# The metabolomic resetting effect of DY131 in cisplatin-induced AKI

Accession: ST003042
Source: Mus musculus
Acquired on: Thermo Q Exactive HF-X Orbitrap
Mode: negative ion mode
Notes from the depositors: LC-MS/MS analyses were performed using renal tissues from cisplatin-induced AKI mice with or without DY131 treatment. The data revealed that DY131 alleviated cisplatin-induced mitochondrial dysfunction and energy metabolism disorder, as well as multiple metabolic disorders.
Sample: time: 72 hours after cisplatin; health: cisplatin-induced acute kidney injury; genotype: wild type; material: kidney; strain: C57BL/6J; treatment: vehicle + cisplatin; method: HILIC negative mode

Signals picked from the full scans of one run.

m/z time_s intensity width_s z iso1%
105.978 237 1.2e5 7 - -
349.076 237 1.1e5 4 - -
92.024 237 1.1e5 5 - -
133.049 237 9.9e4 5 - -
131.993 237 9.7e4 12 - -
425.062 237 9.0e4 4 - -
212.092 237 8.3e4 5 - -
172.060 237 4.7e4 11 - -
150.055 237 4.4e4 15 - -
169.061 238 1.4e5 31 - -
130.086 238 8.1e4 32 - -
352.050 239 7.3e4 6 - -
88.792 241 2.0e5 6 - -
293.033 241 1.4e5 3 - -
307.034 242 2.6e5 4 - -
107.049 242 1.2e5 6 - -
247.013 243 1.8e5 6 - -
116.034 243 2.9e5 6 - -
200.092 244 1.5e5 10 - -
158.081 244 3.7e4 11 - -
131.993 245 1.2e5 6 - -
140.009 245 9.5e4 6 - -
126.030 246 6.6e4 23 - -
232.975 246 6.5e4 6 - -
93.033 246 5.6e4 5 - -
147.065 246 5.1e4 6 - -
193.071 247 1.1e5 4 - -
261.029 247 1.0e5 6 - -
185.042 247 1.0e5 5 - -
105.978 247 7.0e4 33 - -
146.024 247 5.3e4 71 - -
145.049 248 2.0e5 4 - -
144.011 249 2.5e5 10 - -
99.007 250 2.6e5 13 - -
143.045 251 1.0e5 7 - -
298.069 251 2.9e4 5 - -
82.953 251 2.3e4 6 - -
150.041 252 2.1e5 5 - -
218.121 252 2.1e5 4 - -
240.098 252 5.9e4 14 - -
173.985 252 3.8e4 11 - -
134.893 252 3.7e4 6 - -
186.076 253 2.0e5 4 - -
146.965 253 1.8e5 14 - -
296.073 253 1.2e5 6 - -
216.124 253 1.1e5 6 - -
451.089 253 7.2e4 6 - -
197.042 253 7.1e4 21 - -
469.100 253 5.1e4 6 - -
923.505 253 5.0e4 4 - -
211.081 253 4.3e4 5 - -
302.055 254 1.1e5 4 - -
254.015 254 9.3e4 21 - -
325.089 254 7.9e4 21 - -
73.028 254 6.3e4 29 - -
461.249 254 6.1e4 4 - -
462.256 254 4.0e4 4 - -
165.055 254 2.8e4 32 - -
214.107 255 1.9e5 8 - -
149.044 255 7.4e4 16 - -
251.103 255 2.5e4 6 - -
204.052 256 3.7e4 6 - -
303.232 256 2.8e4 39 - -
252.978 256 1.2e5 4 - -
137.023 256 1.2e5 4 - -
125.899 256 9.5e4 66 - -
131.034 256 6.9e4 9 - -
93.033 256 6.1e4 5 - -
156.066 256 5.5e4 9 - -
203.022 256 4.4e4 17 - -
191.978 256 2.5e4 37 - -
250.144 256 2.3e4 7 - -
218.006 257 7.8e4 10 - -
178.050 257 5.4e4 11 - -
290.001 257 3.3e4 12 - -
293.176 257 2.1e4 10 - -
194.045 258 2.3e5 4 - -
158.045 258 9.5e4 7 - -
415.197 258 7.1e4 5 - -
243.098 258 2.3e4 10 - -
220.064 259 6.2e4 4 - -
86.024 260 5.7e4 7 - -
568.268 260 3.5e4 7 - -
242.078 261 6.7e4 4 - -
185.056 261 5.2e4 4 - -
295.227 261 1.3e4 7 - -
469.100 261 1.3e4 7 - -
544.268 262 2.7e5 5 1 27
174.076 262 2.3e5 5 - -
170.081 262 2.0e4 8 - -
236.004 262 1.5e4 7 - -
306.057 263 1.7e5 5 - -
328.039 263 3.3e4 4 - -
250.144 263 1.9e4 17 - -
80.964 263 1.9e4 10 - -
643.288 264 1.2e5 4 1 45
167.012 264 1.1e5 4 - -
200.092 264 6.7e4 16 - -
282.252 264 3.8e4 14 - -
164.034 264 2.6e4 31 - -
230.102 265 2.9e5 6 - -
177.033 265 2.5e5 6 - -
152.034 265 2.1e5 13 - -
319.139 265 8.8e4 5 - -
259.013 265 6.0e4 4 - -
308.078 265 5.5e4 4 - -
520.268 265 3.8e4 4 - -
280.236 265 3.3e4 22 - -
251.034 265 2.7e4 5 - -
239.077 265 2.5e4 23 - -
134.893 265 2.2e4 7 - -
225.168 265 1.9e4 7 - -
96.959 266 1.3e5 32 - -
95.951 266 9.1e4 29 - -
129.018 266 8.4e4 17 - -
199.071 266 5.5e4 18 - -
293.099 266 5.5e4 6 - -
163.017 266 2.4e4 12 - -
116.933 267 2.1e5 95 - -
202.107 268 2.6e5 5 - -
307.103 268 1.5e5 6 - -
131.070 268 9.3e4 11 - -
109.039 268 8.4e4 50 - -
94.979 268 8.3e4 7 - -
162.022 268 6.3e4 7 - -
288.018 268 5.5e4 6 - -
227.139 268 4.2e4 18 - -
336.072 268 3.3e4 7 - -
252.978 268 2.5e4 5 - -
159.065 268 2.5e4 6 - -
180.066 268 1.8e4 8 - -
595.288 269 2.0e5 4 - -
110.035 269 1.5e5 33 - -
193.034 269 3.4e4 7 - -
93.033 269 2.3e4 8 - -
148.905 269 1.4e4 8 - -
144.029 269 1.7e5 9 - -
126.018 269 1.0e5 10 - -
522.284 269 5.8e4 4 - -
238.021 269 5.3e4 7 - -
92.024 269 3.1e4 39 - -
82.029 269 2.7e4 9 - -
216.087 269 2.0e4 16 - -
213.051 269 1.7e4 5 - -
206.048 270 5.1e4 5 - -
423.125 270 3.9e4 6 - -
130.050 271 2.4e5 8 - -
140.034 271 2.2e5 8 - -
88.039 271 1.6e5 78 - -
170.045 271 8.3e4 12 - -
383.077 271 2.3e4 9 - -
168.066 271 2.1e4 10 - -
445.058 271 1.9e4 9 - -
362.049 271 1.8e4 7 - -
496.269 272 9.6e4 4 - -
402.070 272 4.6e4 8 - -
159.029 272 2.1e4 4 - -
360.011 272 1.9e4 5 - -
358.014 272 1.7e4 9 - -
71.013 272 1.2e4 13 - -
206.154 273 4.6e4 67 - -
134.864 273 3.0e4 14 - -
160.910 273 2.6e4 33 - -
455.079 273 2.2e4 5 - -
415.066 273 2.1e4 12 - -
293.176 273 2.1e4 11 - -
597.304 274 1.8e5 3 - -
86.006 274 9.2e4 14 - -
132.867 274 4.9e4 18 - -
184.061 274 2.3e4 15 - -
225.149 274 2.0e4 13 - -
409.235 274 1.5e4 8 - -
172.957 275 3.2e4 24 - -
156.066 275 3.2e4 15 - -
363.165 275 2.7e4 6 - -
284.267 275 2.6e4 25 - -
182.045 275 1.9e4 14 - -
180.066 275 1.5e4 7 - -
256.058 276 1.7e5 6 - -
236.079 276 5.1e4 5 - -
220.082 276 3.5e4 9 - -
345.039 276 2.4e4 5 - -
341.196 276 2.1e4 7 - -
571.287 277 1.4e5 4 - -
218.006 277 7.8e4 17 - -
234.975 277 2.2e4 23 - -
167.118 277 1.9e4 7 - -
222.098 278 2.1e5 5 - -
285.094 278 1.3e5 5 - -
183.015 278 9.1e4 6 - -
100.003 278 3.4e4 10 - -
118.040 278 3.2e4 14 - -
168.102 278 1.9e4 8 - -
374.991 278 1.6e4 12 - -
215.032 278 1.4e4 5 - -
129.055 279 7.4e4 8 - -
203.022 279 5.6e4 14 - -
274.003 279 5.0e4 7 - -
204.052 280 2.3e4 7 - -
242.051 280 1.3e4 7 - -
621.333 281 2.5e4 5 - -
162.055 281 2.0e4 9 - -
219.006 281 1.4e4 14 - -
160.060 284 2.7e5 5 - -
324.093 284 1.1e5 5 - -
322.060 284 6.1e4 5 - -
309.170 284 6.0e4 75 - -
167.012 284 3.6e4 5 - -
173.081 284 2.8e4 32 - -
258.056 284 2.4e4 4 - -
183.015 284 9.1e4 6 - -
270.007 284 7.2e4 7 - -
126.030 284 6.4e4 17 - -
282.251 284 3.5e4 10 - -
82.953 284 2.9e4 27 - -
169.061 284 2.3e4 8 - -
295.227 284 1.9e4 9 - -
123.901 285 2.6e5 47 - -
191.019 285 7.7e4 6 - -
179.037 285 5.3e4 37 - -
221.066 285 4.2e4 37 - -
173.985 285 3.9e4 17 - -
243.098 285 2.6e4 8 - -
231.992 285 2.5e4 4 - -
78.958 286 1.9e5 4 - -
328.980 286 1.9e5 4 - -
185.056 286 1.5e5 7 - -
250.963 286 3.6e4 4 - -
233.154 286 2.6e4 28 - -
186.076 287 1.2e5 9 - -
150.041 287 8.3e4 5 - -
124.039 288 8.6e4 30 - -
148.039 288 5.2e4 18 - -
140.034 289 1.6e5 8 - -
288.076 289 1.3e5 6 - -
143.070 289 6.4e4 53 - -
272.099 289 5.3e4 5 - -
187.097 289 4.5e4 33 - -
137.023 289 4.4e4 28 - -
177.039 289 3.3e4 16 - -
212.090 290 1.1e5 5 - -
158.909 290 4.0e4 42 - -
172.957 290 3.5e4 5 - -
208.118 291 1.5e5 4 - -
102.018 291 7.1e4 8 - -
296.182 291 5.3e4 5 - -
198.089 291 5.2e4 5 - -
95.024 292 8.4e4 21 - -
100.039 292 4.7e4 4 - -
125.034 293 3.8e4 63 - -
316.116 293 3.3e4 5 - -
190.995 294 5.6e4 5 - -
78.958 294 5.4e4 5 - -
105.978 294 3.2e4 5 - -
470.090 294 2.4e4 5 - -
169.086 294 2.1e4 5 - -
168.102 294 1.9e4 22 - -
172.060 295 9.2e4 11 - -
185.081 295 3.2e4 18 - -
283.077 295 1.3e5 4 - -
256.059 295 4.2e4 6 - -
293.176 295 2.6e4 20 - -
150.055 296 3.5e4 18 - -
86.006 296 3.4e4 13 - -
314.064 297 1.6e5 9 - -
230.102 297 1.2e5 8 - -
304.097 297 9.9e4 5 - -
327.181 297 4.2e4 23 - -
316.062 297 3.9e4 9 - -
156.065 297 3.4e4 24 - -
92.024 297 2.9e4 20 - -
139.025 298 8.9e4 7 - -
199.169 298 2.4e4 10 - -
169.061 298 2.0e4 17 - -
123.901 299 2.8e5 22 - -
122.975 299 9.6e4 23 - -
212.090 299 4.4e4 6 - -
132.867 299 4.2e4 20 - -
126.030 300 5.1e4 6 - -
154.036 300 3.8e4 16 - -
134.864 300 2.6e4 19 - -
241.216 300 2.4e4 18 - -
145.049 301 3.2e4 9 - -
181.047 302 1.5e5 4 - -
149.943 302 2.6e4 10 - -
197.042 302 2.5e4 16 - -
174.991 303 9.5e4 24 - -
253.217 303 4.5e4 62 - -
220.995 303 4.4e4 17 - -
173.081 303 2.5e4 9 - -
167.034 303 1.8e4 7 - -
174.076 304 1.7e5 6 - -
299.072 304 1.5e5 8 - -
125.899 304 1.1e5 22 - -
335.134 304 2.3e4 6 - -
235.972 304 1.8e4 6 - -
223.056 305 1.5e5 8 - -
74.024 305 7.8e4 10 - -
321.130 305 7.6e4 3 - -
129.055 305 7.5e4 25 - -
127.896 305 4.3e4 22 - -
397.146 305 4.3e4 5 - -
245.038 305 4.2e4 7 - -
318.050 305 4.1e4 7 - -
340.125 305 3.8e4 11 - -
214.002 305 3.6e4 6 - -
295.114 305 2.9e4 5 - -
196.037 305 2.2e4 6 - -
359.014 305 2.2e4 13 - -
236.077 305 1.4e4 6 - -
272.054 306 1.0e5 7 - -
172.957 306 2.7e4 16 - -
236.971 306 1.7e4 7 - -
203.022 307 8.3e4 23 - -
250.145 307 1.7e4 8 - -
211.000 308 4.8e4 5 - -
269.212 308 2.1e4 18 - -
186.113 308 1.6e4 7 - -
108.044 308 1.4e4 9 - -
146.965 308 1.7e5 18 - -
139.025 308 1.2e5 6 - -
254.015 308 6.0e4 18 - -
259.012 308 3.1e4 4 - -
245.043 308 2.1e4 4 - -
102.018 309 1.5e5 10 - -
306.032 309 4.6e4 6 - -
226.995 309 3.1e4 8 - -
244.066 310 6.8e4 7 - -
118.040 310 3.2e4 10 - -
192.958 310 2.2e4 12 - -
218.006 311 1.2e5 18 - -
147.065 311 5.0e4 7 - -
212.067 311 4.3e4 6 - -
145.024 311 3.8e4 7 - -
374.991 311 3.4e4 17 - -
234.975 311 2.7e4 15 - -
192.065 311 2.4e4 20 - -
106.040 311 1.7e4 9 - -
137.034 312 6.0e4 8 - -
369.121 312 3.8e4 5 - -
317.084 312 1.6e4 4 - -
144.029 313 1.9e5 10 - -
366.107 313 6.9e4 4 - -
100.003 313 4.4e4 27 - -
225.087 313 3.4e4 4 - -
88.003 314 1.4e5 14 - -
263.077 314 1.2e5 4 - -
302.072 314 4.0e4 5 - -
211.000 315 6.3e4 4 - -
188.055 315 5.4e4 6 - -
169.061 316 1.0e5 5 - -
94.029 316 5.1e4 69 - -
145.049 316 3.9e4 18 - -
281.996 317 2.8e5 5 - -
624.065 317 2.4e5 5 - -
999.108 317 1.7e5 3 - -
120.037 317 1.3e5 42 - -
173.081 317 7.1e4 12 - -
749.080 318 2.4e5 4 - -
874.095 318 2.2e5 4 - -
106.980 318 1.8e5 4 - -
81.952 318 1.7e5 4 - -
346.989 318 7.9e4 5 - -
311.168 318 4.6e4 6 - -
78.958 319 8.3e4 7 - -
94.979 319 7.5e4 20 - -
206.010 319 5.5e4 6 - -
152.995 320 7.8e4 14 - -
364.091 320 5.0e4 7 - -
73.028 320 4.9e4 49 - -
271.004 320 2.7e5 9 - -
411.983 320 1.6e5 7 - -
359.050 320 6.5e4 5 - -
202.025 321 5.2e4 13 - -
191.019 321 3.5e4 9 - -
427.125 321 3.1e4 6 - -
275.032 322 1.4e5 4 - -
366.108 322 1.3e5 6 - -
122.975 322 1.1e5 6 - -
188.055 322 5.6e4 9 - -
96.008 322 4.3e4 27 - -
327.181 322 4.2e4 13 - -
105.018 323 1.4e5 19 - -
286.023 323 9.1e4 5 - -
192.033 323 7.8e4 11 - -
143.034 324 1.9e5 14 - -
296.134 324 1.5e5 4 - -
149.044 324 1.3e5 6 - -
125.899 324 1.0e5 13 - -
218.006 324 9.7e4 15 - -
71.013 324 7.2e4 8 - -
274.060 324 6.6e4 4 - -
187.096 324 5.3e4 10 - -
198.074 324 4.5e4 6 - -
278.088 324 3.3e4 8 - -
226.083 324 3.3e4 6 - -
204.087 325 1.7e5 4 - -
302.072 325 5.8e4 8 - -
323.097 325 4.7e4 4 - -
109.039 325 4.5e4 13 - -
